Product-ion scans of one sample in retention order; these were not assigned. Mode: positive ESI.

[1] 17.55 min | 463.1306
100.1119 <17.6> 113.0957 <53.8> 124.9370 <17.3> 149.0217 <14.5> 171.1367 <100.0> 237.1415 <11.9> 419.9422 <13.3> 427.0666 <13.1> 443.1705 <12.6>

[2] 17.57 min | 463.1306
109.0797 <3.9> 113.0287 <25.9> 123.0250 <3.4> 127.0446 <6.8> 141.0579 <5.5> 171.1141 <17.6> 196.9536 <3.3> 261.1028 <3.4> 289.2156 <5.5> 291.1487 <3.5>
297.1236 <6.8> 298.1434 <6.3> 307.2151 <16.1> 334.2315 <4.4> 365.1396 <2.8> 383.1720 <3.6> 389.3639 <2.5> 390.2484 <3.5> 401.3555 <4.1> 404.3824 <4.2>
406.3807 <3.2> 408.2134 <5.3> 419.3419 <90.6> 421.4140 <2.7> 428.2938 <4.0> 445.3647 <17.0> 446.3053 <35.5> 447.1050 <100.0>

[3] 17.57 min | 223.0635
207.0315 <41.0> 209.0107 <27.8> 210.9899 <1.9> 214.9844 <1.0> 223.0631 <100.0>

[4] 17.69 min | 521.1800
184.1277 <24.7> 283.0860 <10.0> 299.1197 <7.3> 391.0237 <5.2> 402.4960 <5.5> 409.2820 <5.5> 417.1843 <7.6> 421.3259 <7.2> 433.3413 <7.2> 439.1891 <6.1>
457.4379 <5.4> 458.3321 <10.2> 459.5210 <8.7> 460.6898 <5.9> 461.4092 <23.6> 463.2202 <5.8> 465.2961 <5.5> 475.2767 <21.1> 476.4095 <25.0> 477.4060 <7.0>
485.4217 <15.4> 488.3163 <14.8> 489.2343 <23.7> 502.4179 <80.5> 503.3745 <100.0> 504.3124 <28.6> 505.1049 <9.8> 513.1783 <56.8>

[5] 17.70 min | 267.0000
122.9838 <13.6> 127.1448 <4.4> 135.0366 <2.0> 137.1265 <4.0> 141.1859 <2.7> 149.1267 <3.9> 151.1461 <5.5> 155.0372 <8.2> 164.0965 <2.3> 165.2169 <4.8>
167.1679 <3.3> 169.0397 <22.0> 175.0905 <2.8> 177.0325 <3.9> 179.1961 <2.7> 183.1553 <6.3> 194.1273 <3.2> 203.2002 <4.6> 209.1070 <2.6> 211.0272 <34.4>
213.1032 <2.7> 221.1789 <6.0> 225.1751 <11.1> 231.1890 <22.1> 239.1575 <10.9> 248.1855 <8.2> 249.1606 <100.0> 250.0606 <12.4>

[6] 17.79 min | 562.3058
211.0628 <16.4> 255.2239 <13.2> 281.1453 <12.3> 305.9963 <11.7> 372.1891 <11.9> 377.2769 <11.5> 402.4063 <14.1> 414.9679 <16.1> 457.2700 <16.1> 461.3157 <18.6>
463.0280 <26.7> 464.3052 <12.2> 468.2833 <18.1> 475.3180 <18.8> 477.3615 <12.6> 499.1633 <34.4> 502.2176 <27.1> 503.4168 <16.5> 504.3072 <26.1> 506.3045 <53.2>
507.1683 <22.4> 517.1354 <62.4> 520.3552 <14.3> 526.3837 <22.2> 544.3838 <100.0> 545.3381 <23.4> 550.6720 <20.6> 553.9694 <11.9>

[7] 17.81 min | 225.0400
85.0766 <2.6> 105.1119 <20.2> 123.0562 <5.3> 126.1657 <2.1> 139.1122 <2.6> 147.0995 <2.2> 151.0063 <9.3> 155.1937 <2.0> 161.0986 <3.0> 164.1699 <2.3>
168.1408 <3.8> 169.1854 <2.0> 179.1748 <16.5> 181.2161 <2.1> 183.0785 <35.3> 189.1639 <19.1> 189.7994 <3.0> 191.9844 <2.8> 193.1853 <3.2> 197.1732 <10.2>
207.1015 <98.6> 209.0481 <100.0> 209.9229 <6.7>

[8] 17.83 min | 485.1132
182.9564 <6.8> 227.1063 <8.7> 267.1952 <9.8> 269.1600 <6.4> 293.2513 <7.2> 321.0394 <13.4> 333.0950 <6.6> 339.4139 <7.8> 347.2575 <7.6> 351.1478 <7.5>
359.2613 <16.8> 371.1588 <6.7> 389.3004 <11.2> 397.4812 <9.6> 403.3433 <20.5> 404.3912 <12.1> 409.4516 <7.0> 411.4222 <8.6> 421.4695 <49.7> 422.4148 <38.2>
425.2838 <27.2> 427.4692 <24.7> 439.3011 <43.9> 440.4054 <67.5> 450.3679 <7.4> 466.3667 <17.0> 467.3836 <100.0> 468.3039 <40.9>

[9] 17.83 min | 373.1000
187.0964 <4.2> 195.0348 <2.9> 196.0382 <5.0> 197.0408 <5.1> 268.9939 <5.1> 283.2619 <100.0> 284.2656 <23.7> 285.0078 <11.3> 286.0100 <7.6> 287.0055 <43.0>
357.0659 <31.3>

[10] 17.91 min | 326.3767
99.1185 <3.9> 163.0933 <7.3> 175.0178 <4.0> 183.0255 <8.6> 198.2027 <2.4> 200.1925 <2.8> 237.9354 <4.8> 250.9850 <100.0> 252.1210 <2.7> 252.9984 <2.9>
264.9482 <2.1> 266.2836 <10.6> 267.2482 <14.7> 268.1975 <5.7> 270.2080 <3.8> 279.1855 <2.4> 281.1915 <23.6> 282.1487 <6.0> 284.2229 <10.2> 285.1015 <5.7>
290.0614 <4.8> 291.1283 <2.8> 308.2260 <35.7> 309.2509 <29.1> 317.8141 <2.0>

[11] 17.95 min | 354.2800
103.0257 <100.0> 175.0647 <78.0> 266.9630 <25.4> 294.2174 <2.2> 309.1926 <5.8> 312.9219 <2.0> 336.0507 <9.2> 337.1915 <38.7>

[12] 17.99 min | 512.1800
148.9532 <3.7> 151.0779 <3.6> 169.0584 <3.3> 183.9955 <5.5> 223.9410 <5.9> 225.0299 <5.5> 227.0381 <4.4> 283.0651 <3.5> 284.1983 <3.6> 299.0316 <7.6>
300.1599 <4.3> 301.0963 <8.2> 372.9936 <13.2> 374.0815 <7.2> 375.0586 <26.6> 431.3413 <4.6> 448.1784 <5.2> 449.1499 <85.5> 451.4384 <3.9> 456.1127 <9.5>
465.6608 <5.9> 466.4351 <43.6> 467.1462 <100.0> 468.0227 <3.9> 469.2765 <5.1> 493.3874 <22.2> 494.3355 <23.8> 495.4420 <20.2>

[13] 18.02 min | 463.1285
99.0925 <2.1> 123.0306 <2.8> 163.1987 <3.2> 179.0595 <4.6> 195.1323 <5.2> 197.0267 <8.0> 257.0215 <36.5> 285.2125 <3.1> 297.2002 <20.6> 339.9191 <2.1>
353.3255 <2.8> 355.3305 <2.3> 375.3797 <2.4> 377.9552 <2.1> 381.2245 <4.7> 382.3315 <4.0> 387.4598 <2.5> 400.3063 <3.4> 407.2211 <7.1> 417.4533 <4.9>
418.3938 <5.3> 427.3264 <4.1> 429.4993 <4.0> 431.2372 <2.1> 445.4791 <44.7> 446.1913 <100.0> 447.1876 <3.0> 454.8102 <2.6>

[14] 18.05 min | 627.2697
195.0687 <4.5> 269.2440 <7.0> 341.3236 <78.0> 343.4268 <4.4> 409.1701 <7.7> 433.3018 <4.2> 437.3127 <5.4> 442.4188 <7.5> 465.2208 <100.0> 497.4333 <4.5>
523.3647 <5.9> 529.4113 <7.2> 533.5376 <4.3> 545.3040 <5.0> 546.5866 <5.2> 551.4967 <4.7> 563.5626 <6.7> 566.0706 <5.1> 567.4362 <9.2> 569.2860 <10.2>
581.5331 <11.3> 582.5670 <8.8> 583.4507 <9.7> 591.3190 <7.2> 608.6523 <6.1> 609.4589 <15.3> 610.3939 <13.3> 618.3571 <5.6>

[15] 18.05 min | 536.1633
147.0650 <3.0> 149.0442 <56.2> 167.0546 <12.2> 173.0799 <6.9> 184.0725 <3.8> 221.0833 <12.3> 223.0628 <10.3> 225.0415 <3.9> 239.0935 <6.3> 281.0500 <78.8>
299.0605 <100.0> 326.9639 <4.8> 341.0164 <9.5> 344.9749 <24.3> 355.0679 <2.6> 359.0273 <15.9> 364.2599 <2.3> 415.0349 <46.6> 417.8568 <4.8> 476.8688 <6.6>
503.1069 <2.6>

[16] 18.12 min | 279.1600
135.1597 <2.4> 149.0204 <18.1> 166.9809 <7.2> 205.0110 <100.0> 221.0803 <3.6> 222.1895 <2.6> 223.1559 <4.1> 243.2708 <6.4> 261.1738 <30.2>

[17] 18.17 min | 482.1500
100.1119 <2.2> 104.1067 <100.0> 105.1100 <10.0> 124.9993 <3.5> 133.0854 <4.2> 167.9786 <5.3> 181.0255 <7.5> 182.0284 <2.0> 184.0724 <18.0> 185.0772 <2.2>
240.0989 <13.5> 241.1013 <4.5> 283.1730 <2.2> 340.9998 <2.2> 341.2983 <2.3> 421.2084 <7.8>

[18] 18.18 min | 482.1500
104.0648 <41.1> 113.0497 <2.1> 124.9432 <2.8> 168.0253 <2.2> 181.0219 <11.7> 184.0592 <4.9> 240.1630 <12.6> 241.1538 <5.5> 283.2039 <16.7> 339.2345 <3.6>
341.2679 <14.0> 352.1564 <2.2> 361.3292 <4.4> 397.0248 <2.4> 398.1237 <3.4> 419.3142 <13.2> 421.2921 <28.9> 422.3986 <8.5> 423.4068 <2.6> 424.2748 <2.8>
425.2012 <4.6> 426.2116 <10.4> 437.2833 <28.2> 439.3004 <2.7> 447.3844 <2.6> 463.4056 <10.0> 464.3195 <74.2> 465.3661 <100.0>

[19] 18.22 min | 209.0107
103.1383 <2.7> 109.0929 <8.0> 113.0846 <4.8> 121.0419 <3.2> 135.1487 <2.8> 143.1908 <8.2> 149.0480 <15.3> 151.1584 <25.0> 152.1755 <7.2> 153.1807 <5.3>
163.0880 <7.7> 167.0708 <14.4> 181.2199 <3.5> 191.0394 <100.0> 191.7808 <21.7> 192.9556 <59.6>

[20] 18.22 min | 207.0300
109.1009 <2.0> 125.0704 <100.0> 137.0950 <2.3> 147.1162 <2.6> 148.0300 <2.2> 163.0529 <3.4> 164.9292 <11.0> 189.1271 <2.6> 189.1624 <4.3> 190.9987 <2.3>
192.9793 <3.4> 207.0310 <72.7>

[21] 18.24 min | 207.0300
101.0118 <2.6> 111.1066 <5.8> 119.0908 <3.5> 125.0864 <10.8> 130.0653 <5.2> 131.0594 <4.4> 133.0735 <17.4> 145.1179 <6.5> 149.1458 <3.0> 151.1389 <8.1>
161.9768 <11.4> 163.0916 <8.6> 165.1210 <10.7> 165.9257 <6.1> 179.1441 <18.5> 189.0934 <100.0> 189.9966 <9.3> 192.9512 <14.5> 194.2444 <6.9> 195.9475 <2.5>
201.9183 <4.1>

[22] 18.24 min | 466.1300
100.1119 <17.0> 120.1103 <6.8> 165.0298 <11.6> 179.0465 <14.3> 182.1621 <7.7> 213.0517 <11.1> 214.1159 <7.5> 215.9877 <7.1> 217.8388 <6.3> 239.1483 <15.0>
255.2303 <22.6> 259.0123 <13.7> 303.3147 <7.7> 331.1283 <27.0> 332.1331 <80.1> 370.1834 <17.9> 378.0913 <40.1> 388.1943 <55.3> 407.7700 <7.0> 409.1147 <14.3>
410.1208 <37.1> 434.1553 <100.0>

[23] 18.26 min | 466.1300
113.0871 <3.1> 123.1179 <3.0> 239.1824 <16.0> 259.1045 <3.1> 259.9606 <2.7> 263.1435 <2.4> 289.1678 <2.2> 307.2516 <2.6> 317.2049 <3.1> 349.2695 <2.4>
369.2956 <2.3> 387.2132 <3.2> 388.1250 <23.4> 388.9614 <2.2> 403.2974 <11.1> 407.4521 <2.2> 408.2096 <3.9> 409.2162 <13.4> 410.0902 <33.5> 411.1003 <2.2>
421.2774 <100.0> 422.2188 <3.3> 430.3913 <2.6> 433.2070 <8.2> 434.1529 <50.1> 447.3899 <10.4> 448.3150 <26.0> 449.3087 <30.9>

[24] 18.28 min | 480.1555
104.1067 <100.0> 117.0091 <3.1> 124.9992 <9.3> 127.0147 <3.4> 181.0252 <24.9> 184.0724 <34.5> 240.0985 <36.7> 273.0283 <3.4> 339.2882 <19.6>

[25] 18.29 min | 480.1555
104.0877 <16.7> 180.9792 <12.6> 184.0920 <7.3> 240.0825 <22.6> 273.0569 <11.2> 274.0247 <7.1> 293.3485 <3.3> 339.3421 <36.7> 417.3558 <12.7> 419.4218 <6.1>
420.3813 <2.5> 435.3381 <10.9> 461.3582 <2.1> 462.3356 <100.0> 463.2361 <4.3>

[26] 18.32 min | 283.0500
95.0853 <1.4> 107.0871 <1.0> 112.0116 <0.7> 135.1164 <1.3> 227.1740 <0.8> 241.0021 <0.8> 245.8378 <1.1> 264.2688 <1.5> 265.2555 <1.2> 266.0204 <1.2>
267.0137 <1.6> 283.0471 <100.0>

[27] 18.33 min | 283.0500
95.1068 <3.7> 123.1478 <2.9> 133.0927 <2.4> 135.0583 <2.4> 139.1536 <3.1> 151.0989 <2.1> 163.0611 <2.4> 167.1557 <3.0> 169.1906 <2.6> 175.1344 <2.4>
177.1234 <6.9> 183.1768 <2.4> 191.2179 <3.7> 195.1044 <2.2> 199.2045 <2.0> 209.1365 <3.3> 221.2505 <2.6> 222.1388 <2.2> 223.1165 <5.8> 227.2837 <4.4>
241.1404 <6.5> 264.3107 <9.4> 265.1869 <100.0> 266.2535 <6.2> 267.0647 <10.1>

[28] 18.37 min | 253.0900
111.0742 <5.1> 123.1459 <3.6> 125.1339 <2.9> 135.1658 <2.9> 137.1330 <2.4> 141.0732 <3.3> 165.1331 <5.2> 171.1721 <2.1> 175.1685 <2.7> 177.0511 <4.1>
179.2141 <4.8> 193.0612 <11.9> 195.1162 <48.6> 196.1097 <2.6> 197.1128 <11.2> 207.2251 <19.3> 209.1209 <2.2> 211.0029 <56.2> 217.1868 <23.9> 235.1895 <100.0>
236.1797 <3.7>

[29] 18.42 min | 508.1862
148.9909 <10.2> 166.9514 <7.8> 223.0595 <16.4> 297.0560 <24.3> 371.0807 <46.9> 445.1224 <75.0> 462.9664 <100.0> 490.3525 <2.0>

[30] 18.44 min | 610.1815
149.0442 <14.4> 167.0547 <4.2> 184.0725 <7.3> 221.0836 <26.5> 225.0410 <2.6> 239.0937 <12.3> 266.9984 <3.4> 281.0501 <14.7> 285.0085 <30.0> 299.0609 <19.3>
344.9742 <4.4> 355.0685 <100.0> 400.9834 <11.6> 415.0352 <8.9> 418.9940 <8.0> 425.3255 <2.1>

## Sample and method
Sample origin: Mus musculus
Instrument: LTQ Orbitrap Velos
Material: lung
Method: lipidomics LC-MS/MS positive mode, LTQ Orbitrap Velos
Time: 1 days
Dataset: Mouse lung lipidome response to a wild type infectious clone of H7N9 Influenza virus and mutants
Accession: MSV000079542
